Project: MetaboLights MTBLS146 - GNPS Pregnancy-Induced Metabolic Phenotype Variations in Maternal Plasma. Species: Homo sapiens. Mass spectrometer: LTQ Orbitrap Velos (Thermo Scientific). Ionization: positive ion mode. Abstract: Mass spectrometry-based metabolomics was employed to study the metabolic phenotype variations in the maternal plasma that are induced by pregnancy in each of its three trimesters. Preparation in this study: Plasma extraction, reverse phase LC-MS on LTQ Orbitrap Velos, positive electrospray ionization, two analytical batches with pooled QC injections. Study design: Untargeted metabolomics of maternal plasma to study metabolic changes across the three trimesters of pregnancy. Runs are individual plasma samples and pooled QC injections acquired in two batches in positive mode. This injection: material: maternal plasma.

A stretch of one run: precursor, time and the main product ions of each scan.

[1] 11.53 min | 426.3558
strong (>30%): 247.270 265.320 269.213 283.257 297.287 367.323
medium (5-30%): 149.141 157.067 181.189 227.214 241.167 255.230 311.261 325.315

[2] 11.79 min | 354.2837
strong (>30%): 103.118 175.105
medium (5-30%): 337.203

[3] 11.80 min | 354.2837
strong (>30%): 103.117 175.115
medium (5-30%): 337.210

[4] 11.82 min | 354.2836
strong (>30%): 103.089 175.104
medium (5-30%): 337.255

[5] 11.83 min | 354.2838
strong (>30%): 103.092 175.069
medium (5-30%): 337.164

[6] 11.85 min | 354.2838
strong (>30%): 103.099 175.095
medium (5-30%): 337.186

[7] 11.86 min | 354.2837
strong (>30%): 175.145
medium (5-30%): 337.376

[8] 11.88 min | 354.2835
strong (>30%): 103.101 175.108
medium (5-30%): 337.325

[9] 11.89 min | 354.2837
strong (>30%): 103.074 175.084
medium (5-30%): 337.159

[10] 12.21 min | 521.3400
strong (>30%): 503.432
medium (5-30%): 185.208 504.331

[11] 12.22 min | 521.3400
strong (>30%): 502.732 503.584

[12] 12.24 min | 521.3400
strong (>30%): 502.732 503.558
